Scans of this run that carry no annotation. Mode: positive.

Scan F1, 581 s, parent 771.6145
#m/z,Rel. Int.
124.0900,6
161.1228,6
184.0981,6
194.9901,14
195.1003,23
217.1893,5
221.1594,7
236.1401,17
239.2351,7
265.2626,10
313.2873,7
339.1609,7
421.2488,16
422.2666,9
456.3725,8
474.3902,6
492.8458,5
498.3686,9
512.3696,8
513.3619,8
515.3609,11
516.3696,10
517.3603,8
564.5256,7
577.5272,12
578.5240,8
599.4886,8
734.6086,10
735.5948,6
736.6243,6
739.3960,5
750.5483,7
750.6052,8
751.5818,12
767.5857,6
771.6075,100

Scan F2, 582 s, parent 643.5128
#m/z,Rel. Int.
177.0898,100
178.0804,6
178.0984,6
191.1071,3
193.1205,40
194.1320,6
337.2252,26
338.2169,6
497.3657,13
641.4040,4

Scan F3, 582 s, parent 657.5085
#m/z,Rel. Int.
113.0064,12
165.1209,13
180.0389,13
213.0881,10
244.2417,7
258.9810,7
268.2903,10
289.2471,6
319.2209,14
321.7070,5
325.9505,9
342.3208,9
360.3422,13
376.2480,5
377.2837,6
380.2564,9
402.3475,7
406.2921,5
421.3276,4
428.1970,6
434.2552,7
491.3578,5
491.4577,5
519.2258,7
572.5228,5
597.4930,6
623.3782,7
655.3391,9
655.5460,8
655.6528,4
657.5062,100

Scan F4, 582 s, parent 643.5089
#m/z,Rel. Int.
152.0761,3
177.0877,100
178.0843,8
179.0992,6
191.1030,5
193.1194,67
194.1113,3
209.1416,4
337.2370,35
338.2453,8
353.2793,7
497.3859,21
498.3859,9

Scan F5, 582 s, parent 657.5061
#m/z,Rel. Int.
111.1222,5
121.1026,3
142.0771,3
193.1278,2
202.1752,4
227.1296,3
243.1381,5
251.2337,2
265.1768,4
319.2226,8
320.2657,4
321.2192,4
327.2510,4
355.2970,2
375.2469,8
376.2204,3
381.2254,3
384.1510,3
404.2478,3
434.2856,3
446.3690,3
490.9856,4
544.3885,4
546.3550,3
547.3712,3
549.3585,2
576.0281,2
579.5830,3
590.4512,3
613.1435,4
622.0255,3
642.4886,2
655.2173,4
655.4450,2
655.5075,3
657.4980,100

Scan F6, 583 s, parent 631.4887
#m/z,Rel. Int.
101.0707,13
123.0400,14
204.1430,10
223.0496,9
224.8611,7
239.2410,11
277.1346,9
288.1311,7
298.1989,12
316.2163,9
318.1691,7
319.2210,14
320.2313,10
321.2305,10
333.2728,11
339.2921,16
359.0141,10
361.2740,7
375.2430,6
423.3813,7
449.4492,10
462.2375,5
467.2040,6
469.1953,9
503.8211,5
510.4695,7
542.4011,9
573.4974,9
575.4982,10
601.3603,12
615.5084,5
628.9132,9
629.0800,19
629.4344,43
629.7672,14
631.4874,100

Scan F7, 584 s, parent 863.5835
#m/z,Rel. Int.
202.0951,10
217.1522,13
228.9113,10
231.0951,13
258.1240,11
281.0494,11
285.1363,12
309.0978,13
311.0324,11
311.0941,20
335.2163,11
367.1766,12
392.1745,10
470.2274,10
552.5213,10
575.4586,11
575.5002,10
576.4831,9
576.5178,19
577.5475,11
630.2639,15
637.4623,16
638.4601,11
717.4500,13
750.4298,12
762.5175,10
802.5480,12
803.5826,12
803.6445,15
804.5597,14
844.0616,12
859.6130,21
860.5982,11
861.5737,10
861.6154,18
863.5772,100

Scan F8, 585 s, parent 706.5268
#m/z,Rel. Int.
144.1010,16
163.0738,13
163.1503,15
165.0894,13
177.0929,18
235.1190,14
235.1509,14
236.1508,57
260.1335,17
316.1195,14
316.1876,18
335.1933,14
345.1943,13
352.1352,16
362.1937,17
363.2012,16
438.2844,13
446.3435,36
454.4030,18
456.3775,18
461.2108,15
471.3547,25
474.3718,49
498.3820,18
548.3638,18
548.4661,16
550.4038,25
559.4240,14
563.5139,16
564.5031,21
576.5273,15
594.4001,42
594.4437,19
595.4012,27
596.4010,21
706.5211,100

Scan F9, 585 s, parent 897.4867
#m/z,Rel. Int.
107.0472,14
163.1129,25
164.1118,10
177.1362,9
205.1230,17
219.1013,15
219.1794,12
315.1277,10
353.2001,15
396.1932,8
415.1845,28
416.1885,16
416.2883,8
446.1357,8
461.9454,7
471.2297,13
472.2268,8
487.3288,7
513.2417,8
554.0068,7
563.1204,7
563.2291,100
564.2230,58
602.3350,10
619.2236,8
619.2883,65
620.2946,13
621.3051,12
675.3536,56
675.4340,9
676.3529,11
676.3868,14
711.2759,11
729.2875,16
731.4161,16
895.7210,8

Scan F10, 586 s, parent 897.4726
#m/z,Rel. Int.
107.0554,28
132.1158,7
149.0596,10
163.1130,21
205.1229,26
219.1745,13
233.1485,6
397.1868,6
413.1178,7
415.1772,24
458.2030,8
471.2191,9
471.2515,13
513.2312,13
563.2306,100
564.1650,9
564.2407,36
565.2297,10
566.1945,6
569.3261,6
619.3077,34
620.2251,7
620.2739,23
620.3173,23
675.2135,8
675.3582,49
676.3488,28
676.3940,17
677.3795,8
712.3238,6
729.3267,9
731.4056,11
731.4451,10
732.4283,6
732.5582,8
823.3981,8

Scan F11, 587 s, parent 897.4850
#m/z,Rel. Int.
107.0511,8
163.1082,28
163.1598,13
175.0756,8
205.1135,8
219.1756,8
287.1590,8
302.1601,9
311.1613,12
353.1405,8
361.1120,8
379.1503,11
390.8109,13
415.1864,20
416.1727,10
471.2093,9
472.3254,10
563.1290,13
563.2082,69
563.2525,55
563.3090,10
564.2161,17
567.5381,9
609.3976,7
619.2911,100
620.3046,34
629.8590,9
675.2721,10
675.3288,38
675.3760,54
676.3561,34
676.4282,8
677.2721,9
711.2858,24
712.3105,11
729.2619,13

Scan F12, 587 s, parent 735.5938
#m/z,Rel. Int.
162.1233,15
164.0192,8
164.1154,12
208.0948,8
236.1474,17
279.0923,9
279.1358,50
279.1823,8
280.1289,7
297.1527,10
315.1409,7
364.2506,8
391.2646,100
392.2757,25
409.2871,46
410.2778,9
456.3840,11
472.3733,14
474.3926,13
475.4003,14
480.3911,10
493.3661,11
496.3485,10
498.3906,38
521.3958,57
522.4063,20
563.5096,10
570.3434,10
623.4384,8
623.5127,10
624.4496,9
624.4939,11
651.5696,10
732.4276,22
733.4625,9
735.6007,57

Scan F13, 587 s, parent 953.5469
#m/z,Rel. Int.
107.0456,9
149.0576,14
163.1136,59
205.1281,23
231.1044,17
393.1957,11
415.1786,12
457.1800,14
471.2341,9
471.2605,10
513.2413,21
563.2341,86
563.3150,22
563.3564,9
564.2101,31
564.2482,31
565.2402,10
569.3399,17
610.6534,17
619.2985,100
620.2244,15
620.3001,32
675.2939,17
675.3785,42
675.4304,14
676.3668,43
677.3105,10
712.2673,13
731.3260,11
731.3749,27
731.4218,75
732.4497,28
732.5095,18
736.0272,10
824.4344,11
841.3627,10

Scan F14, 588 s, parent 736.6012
#m/z,Rel. Int.
144.1048,20
164.1165,13
218.1340,11
236.1493,65
263.2309,10
270.1482,10
279.1390,40
281.1527,9
297.1394,22
306.2756,10
363.2801,9
391.2586,95
392.2669,34
393.2552,16
409.2660,19
409.2976,24
410.2867,12
454.3438,22
456.3638,15
472.3624,41
473.3682,19
474.3747,100
475.3705,27
476.3729,21
480.3971,9
496.3783,10
498.3828,54
499.3852,29
521.3381,16
521.3970,33
522.3942,14
623.4553,17
651.5479,32
652.5290,11
734.4912,18
734.5995,63

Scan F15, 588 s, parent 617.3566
#m/z,Rel. Int.
186.1291,16
203.1204,15
219.1685,100
220.1455,12
220.1723,15
287.1244,11
288.1605,13
289.9233,11
291.1349,10
323.2357,11
333.0298,17
333.1019,18
336.0880,23
336.1505,12
351.1110,21
352.1002,20
352.1611,12
353.1251,11
383.1293,13
393.9710,20
403.1501,16
403.1772,11
475.1666,13
475.9598,11
518.1824,13
519.1766,10
539.9921,11
540.0458,10
558.1093,12
569.2913,12
585.6039,11
595.1923,12
596.5561,15
598.4811,12

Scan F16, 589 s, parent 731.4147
#m/z,Rel. Int.
109.1024,13
121.0593,13
147.0775,9
149.0576,13
163.1097,100
164.1182,20
165.1626,8
205.1220,9
236.1453,29
279.1306,13
313.2411,9
325.2648,10
334.9448,10
435.2112,12
441.1696,10
446.2039,16
454.3649,16
471.3730,11
472.3724,42
474.4021,18
480.3220,8
480.3640,23
496.3040,9
496.3306,9
498.3218,19
498.3914,12
498.4996,9
525.3482,9
530.3624,16
569.3220,12
589.5309,17
590.5250,11
599.5587,8
632.5524,12
709.4777,8
731.4136,50

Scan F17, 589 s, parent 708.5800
#m/z,Rel. Int.
188.1119,17
207.1348,23
235.1432,14
236.1430,54
250.1367,21
260.1211,17
261.1443,17
431.1763,13
436.2693,15
446.3551,57
450.3318,18
452.3331,31
453.3123,15
455.3372,15
470.3593,15
472.3554,22
474.3700,53
474.4036,27
475.3801,19
475.4201,22
480.3753,18
532.3799,13
548.4435,15
561.4053,14
565.5251,13
573.4711,16
594.3934,37
594.6453,14
595.4003,24
599.4995,16
678.4458,16
705.4843,14
706.2055,15
706.4586,20
706.5288,65
708.5710,100

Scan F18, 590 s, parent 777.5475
#m/z,Rel. Int.
165.0883,15
177.1746,18
184.0704,12
210.1409,13
211.2010,14
221.1061,12
239.0997,23
267.0974,50
267.1713,12
268.0989,13
285.1028,23
286.1163,22
290.2057,13
297.0872,18
305.1346,12
329.1979,20
330.2567,13
335.1806,13
414.7410,14
475.2491,13
494.3391,13
499.3703,12
512.3556,27
538.0414,20
553.3460,15
577.5080,14
593.5063,12
661.4462,12
663.4086,20
718.5248,13
774.5975,29
774.7621,14
775.5067,18
775.5486,19
775.6100,50
777.5586,100

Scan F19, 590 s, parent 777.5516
#m/z,Rel. Int.
133.9672,12
136.1213,10
186.0784,9
221.0771,19
236.1583,19
237.1516,10
239.0989,18
247.0564,9
261.1650,10
263.2553,10
267.0804,37
285.0883,19
290.1064,10
301.0974,12
366.2097,13
375.0759,12
461.1906,9
462.1954,9
483.1910,10
494.4050,10
496.3912,10
498.3331,11
512.3037,11
535.9720,13
553.3428,10
665.4756,12
706.5359,10
717.5213,17
739.4336,15
758.5865,9
774.5428,18
774.5824,20
774.6330,12
775.5646,50
775.6089,35
777.5544,100

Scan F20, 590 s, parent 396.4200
#m/z,Rel. Int.
130.1405,9
130.1616,20
174.9943,9
203.0152,15
244.1570,8
268.0800,7
272.2899,5
284.2874,9
284.3099,9
285.3015,9
315.9125,6
340.3640,15
341.2348,10
341.3568,8
396.4235,100

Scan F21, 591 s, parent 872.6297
#m/z,Rel. Int.
125.1083,33
183.1391,23
206.1119,25
240.0846,22
285.1012,24
304.1577,25
305.1660,36
316.1972,25
318.1901,32
345.1507,23
348.1517,24
362.1578,31
362.1949,32
369.1404,35
376.9761,21
377.2707,32
380.1736,27
380.2084,23
420.2379,22
589.3794,26
689.4286,23
700.4619,30
701.4224,25
726.3681,21
760.4907,26
812.5790,40
812.6254,33
812.6747,31
813.5843,29
813.6584,38
868.6932,38
869.5109,23
870.4816,36
870.5135,38
870.6091,100
870.7421,52

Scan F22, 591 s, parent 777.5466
#m/z,Rel. Int.
155.1105,19
157.1264,18
191.1759,18
239.2154,20
249.0682,29
268.1423,25
273.0983,19
285.0854,40
286.0941,19
311.2333,17
391.2766,24
421.2608,16
447.2583,18
471.2901,21
494.4037,18
512.3137,30
535.2668,16
537.1758,19
593.7369,22
636.4781,17
663.3105,19
663.3831,17
663.4357,16
688.5975,16
709.3636,16
717.5239,28
719.4946,18
719.5233,18
755.9639,15
773.5443,19
774.5676,45
775.4247,22
775.5107,100
775.5624,90
775.6413,29
777.5516,88

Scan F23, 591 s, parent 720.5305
#m/z,Rel. Int.
95.0891,57
131.0105,38
137.0485,42
205.0814,33
207.1117,40
236.1501,53
287.1572,34
292.1157,38
298.1637,37
308.6990,33
314.1710,42
324.1915,40
333.3268,37
346.2742,60
378.9247,37
390.2377,35
390.2689,38
392.2747,49
393.2652,49
452.2857,74
460.3437,32
461.2028,32
491.3094,34
496.3557,48
548.3813,57
564.4292,92
565.4179,51
567.4009,35
608.3262,41
608.3957,100
608.4292,68
609.4175,98
623.4875,34
637.4902,34
717.4148,66
717.4565,71

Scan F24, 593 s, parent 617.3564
#m/z,Rel. Int.
101.0714,27
152.0949,26
219.1765,100
219.7879,33
220.2010,24
220.2228,28
251.2506,25
259.2116,45
275.1543,33
301.2027,26
309.1062,30
317.0871,38
327.1724,24
349.1432,26
351.1334,32
354.1367,26
360.1409,26
477.9779,21
489.2486,19
495.9883,21
522.4998,23
540.0342,46
551.2833,20
563.4720,19
569.2858,48
569.4750,21
571.8251,19
575.9167,32
593.2483,23
609.8528,21
615.5200,52
615.5906,51

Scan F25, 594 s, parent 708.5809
#m/z,Rel. Int.
95.0906,13
144.1011,12
195.0049,10
236.1438,14
237.1553,12
250.1166,10
319.2235,9
363.0828,9
365.2655,23
427.6577,10
429.2766,9
431.1817,9
446.3078,9
446.3535,25
454.3450,9
471.3282,9
472.3658,18
474.3324,9
474.3793,53
475.3902,13
476.3779,9
480.3751,8
498.3733,16
520.2661,10
551.3234,9
573.4778,11
586.4408,9
591.5244,15
597.4570,9
608.3912,9
639.5168,9
705.0026,11
706.3977,10
706.5312,17
706.7982,10
708.5758,100

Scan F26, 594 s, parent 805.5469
#m/z,Rel. Int.
109.0946,28
111.0423,29
135.0782,25
135.1161,21
146.9898,31
183.1468,32
198.9812,31
204.1209,23
208.1300,23
236.1315,20
274.1416,18
319.2137,22
355.0518,20
435.2813,18
478.2786,20
493.4050,26
502.3474,19
525.3013,100
526.2534,20
526.3111,29
549.2990,73
550.2624,20
579.5008,20
590.4521,21
591.5177,20
607.5656,22
740.4425,27
745.5625,20
749.5183,19
761.5481,24
801.5922,19
802.4812,28
803.1681,20
803.5059,25
803.5576,20
803.6133,36

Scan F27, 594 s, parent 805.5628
#m/z,Rel. Int.
103.0366,8
109.1007,9
120.9615,9
127.0487,7
173.0563,7
181.1770,8
189.1417,7
195.0221,7
237.2026,7
239.2398,7
245.2330,8
263.2397,9
293.1532,10
338.2574,7
351.1743,7
381.3647,8
413.3261,9
509.4224,7
523.1904,9
525.2490,7
525.2948,7
525.3383,16
526.3060,11
549.3068,30
549.3542,17
550.2758,9
550.3102,12
592.5704,7
617.4971,8
622.0215,7
695.3806,7
720.5268,9
757.6005,7
803.0634,13
803.6169,7
805.5637,100

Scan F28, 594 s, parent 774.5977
#m/z,Rel. Int.
95.0808,31
128.0845,39
163.1173,26
167.9961,25
185.8968,29
195.0223,27
201.0849,24
204.1465,24
219.1820,24
236.1544,54
249.0549,41
249.0874,37
267.0581,24
267.0900,58
279.2657,27
285.0936,28
286.0983,27
397.2132,27
432.2069,31
454.2983,26
489.4035,28
496.7837,27
511.3268,29
511.3723,86
515.3256,24
555.4261,24
556.4538,26
577.5217,29
579.5035,27
771.5701,85
771.6246,54
772.5573,100
772.6203,69
772.7089,26
772.8880,35
773.0186,33

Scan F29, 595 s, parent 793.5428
#m/z,Rel. Int.
120.9668,7
173.1207,8
195.0145,9
205.1716,8
289.1064,11
333.2156,9
369.2410,6
376.2061,8
394.2357,7
403.2816,8
404.7729,7
408.1837,7
484.4313,7
489.3154,9
511.2980,11
511.3329,7
537.3016,27
538.3184,10
567.3741,7
569.3788,8
577.3938,6
580.5260,7
602.5189,6
617.5128,11
617.5569,10
618.5541,10
620.4818,8
709.5132,12
732.5496,10
735.5552,7
757.3416,6
789.5662,10
790.5996,28
790.6572,7
791.5963,28
793.5412,100

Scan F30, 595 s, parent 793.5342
#m/z,Rel. Int.
132.1267,10
172.9890,10
191.1822,10
195.0145,12
261.1509,9
272.0703,11
299.0567,11
313.1600,10
314.2772,9
318.2550,9
341.1483,13
348.1783,21
348.2309,13
376.1815,13
443.3694,10
493.3149,10
507.1476,12
507.2980,9
509.2462,9
509.3274,15
511.2953,56
512.2995,18
513.3190,10
537.3093,40
538.3085,14
539.3136,11
550.4266,10
617.5273,40
618.4230,13
618.5320,17
619.4907,9
678.4522,11
749.5549,9
790.5876,100
791.5905,60
791.7441,19

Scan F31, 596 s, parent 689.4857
#m/z,Rel. Int.
124.0883,13
151.1169,9
158.9303,8
177.1519,10
207.0846,11
211.0502,9
217.1237,11
220.1853,9
239.0451,7
239.0792,8
254.1114,7
254.1292,7
263.2390,8
279.1915,9
307.1735,7
335.1214,7
341.2552,8
353.1192,7
354.1172,10
370.0723,7
409.1765,7
414.1777,7
465.2111,10
465.2549,29
466.2646,19
505.2454,7
577.3654,100
578.3298,18
578.3854,20
580.3740,6
589.5505,9
627.9254,8
633.4308,9
686.4692,8
687.1951,8
687.5035,8

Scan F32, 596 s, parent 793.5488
#m/z,Rel. Int.
123.1086,8
164.0061,7
189.1152,7
215.0525,6
219.1786,7
265.2318,7
281.1691,6
334.1384,5
335.8546,6
366.2465,6
450.2714,7
454.2747,6
506.3722,6
511.2674,17
511.3084,8
520.2913,6
537.2405,15
537.3201,13
548.3797,7
551.3693,6
558.3126,7
578.5024,7
615.4611,10
617.4926,7
678.4460,6
679.4758,7
709.4885,10
731.5525,6
789.5278,8
789.6392,17
790.4970,8
790.5967,58
790.8296,6
791.5744,38
791.7150,6
793.5556,100

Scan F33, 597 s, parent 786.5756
#m/z,Rel. Int.
107.0611,15
111.0715,18
184.0697,35
194.9976,32
195.0693,13
207.0065,13
211.0971,10
302.1726,12
317.2063,12
340.2898,11
361.2045,11
406.2895,11
415.2685,11
437.2010,13
460.2574,12
489.3307,17
507.3978,12
533.4059,13
547.4017,11
562.3474,10
600.4803,11
608.3275,14
617.3427,14
674.4216,32
674.4628,19
674.5407,13
675.4792,11
687.6202,12
695.4761,17
703.5550,13
782.5932,11
782.6260,13
783.5795,16
784.4427,22
784.5666,53
786.5719,100

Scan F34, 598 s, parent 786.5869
#m/z,Rel. Int.
107.0504,21
109.1069,27
146.9838,22
165.1416,22
179.1600,31
184.0754,84
195.0032,45
195.1089,34
199.0807,25
225.0233,21
305.1765,26
317.1741,26
342.0989,30
343.2663,22
450.2045,29
498.3316,21
506.3558,32
533.3098,22
562.3352,26
562.3738,22
563.3052,21
595.5383,21
599.4294,32
619.4552,23
672.4816,34
674.4570,52
676.5416,21
678.4340,41
695.5621,35
696.5304,33
696.5731,32
697.5665,30
783.5860,50
783.7413,30
784.5493,100
784.6000,87

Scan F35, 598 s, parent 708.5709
#m/z,Rel. Int.
109.0877,38
109.1070,44
144.1039,34
165.1602,45
171.1044,53
203.1740,32
236.1436,100
254.9717,35
307.1490,33
315.2878,46
340.3203,32
369.2802,39
382.9833,38
418.0204,31
437.2247,33
445.2801,31
446.3634,64
448.4136,44
472.3423,56
473.0468,37
474.3464,57
474.3880,91
475.3759,67
476.3766,38
513.0676,32
532.7045,38
545.4142,36
547.4780,31
595.4038,33
597.1044,39
612.4291,35
612.4827,29
663.4527,29
665.3598,35
706.4477,37
706.5915,44

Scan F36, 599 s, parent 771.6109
#m/z,Rel. Int.
125.0867,6
162.0948,6
166.1740,7
194.1290,11
194.9950,12
195.1062,16
207.1310,8
218.0777,5
222.1609,9
236.1656,9
239.2323,5
309.0100,6
335.2172,14
336.2344,6
391.2412,11
391.2784,43
392.2980,7
474.3704,12
474.4084,8
476.3864,7
489.3368,16
490.3670,7
493.3951,16
494.3644,11
498.3927,7
514.3506,5
515.3842,29
516.3743,7
520.3890,5
578.5273,6
599.5283,11
671.5284,6
750.5683,7
751.5729,7
769.6266,6
771.6118,100

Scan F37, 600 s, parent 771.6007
#m/z,Rel. Int.
161.1031,5
183.0357,5
184.0783,6
195.0979,16
196.1050,5
207.1357,7
223.0661,6
228.1308,5
236.1470,9
335.1490,5
335.2231,14
388.3535,5
391.2838,22
453.1649,6
456.3724,7
474.3946,10
475.3706,7
489.3232,6
489.3691,11
490.3621,11
493.3959,12
512.3660,10
513.3331,7
515.3708,11
575.4277,6
577.4916,8
577.5262,6
600.4942,6
735.5977,6
747.5280,5
750.5599,7
750.6279,5
751.5660,12
753.5917,5
769.5574,7
771.5961,100

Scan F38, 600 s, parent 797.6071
#m/z,Rel. Int.
123.1155,40
152.1533,32
177.1121,53
195.0066,98
221.0733,34
250.1438,41
276.1110,43
313.0954,50
317.2342,36
322.1293,74
339.3083,33
358.2212,45
443.2452,43
484.2575,35
493.4001,70
515.2172,37
515.3732,72
516.3541,68
516.3984,51
529.3792,32
549.2064,46
557.0189,33
570.4650,40
590.5079,52
603.5060,48
603.5555,47
618.3901,36
627.5178,36
693.5236,35
709.4920,100
712.5031,56
733.5792,36
739.4812,42
751.5375,37
795.3727,43
795.5742,81

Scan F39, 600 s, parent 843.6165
#m/z,Rel. Int.
120.0879,29
173.0884,20
195.0932,20
201.0893,22
208.9010,23
217.1572,21
244.1048,22
248.9888,22
250.1092,19
279.2330,19
285.2539,23
327.2065,19
333.2010,24
345.2037,19
345.2387,20
373.2073,23
408.2496,24
449.1461,22
456.3757,19
479.1060,24
515.3351,20
563.2258,28
615.4898,37
691.5057,39
691.5497,19
715.4690,26
719.4528,20
761.5995,59
764.6227,19
771.5860,32
783.5865,100
784.5668,53
839.6584,29
841.5682,22
841.6293,24
841.6937,25

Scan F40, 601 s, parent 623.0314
#m/z,Rel. Int.
126.0032,12
207.9497,15
221.2281,10
245.9244,11
289.9417,10
290.9221,12
331.8535,15
331.9549,23
333.9605,11
371.9648,11
391.9686,10
393.8999,15
393.9723,33
395.0131,13
413.9574,26
415.9608,11
416.9670,15
455.8991,12
455.9699,18
456.0176,15
475.9744,21
476.0260,13
477.0249,10
477.9208,16
477.9803,39
478.0274,25
480.0334,11
539.9174,25
539.9844,100
540.0323,81
540.9550,13
550.8267,11
557.9938,23
558.0498,24
559.0638,11
621.3784,11

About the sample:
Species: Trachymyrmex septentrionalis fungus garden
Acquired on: maXis
Preparation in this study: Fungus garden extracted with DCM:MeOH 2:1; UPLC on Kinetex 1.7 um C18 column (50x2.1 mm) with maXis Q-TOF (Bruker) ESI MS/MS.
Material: fungus garden
Method: C18 UHPLC, maXis Q-TOF ESI
Extract: DCM:MeOH 2:1
Project: 20180213 NSF FGA metadata MassIVE
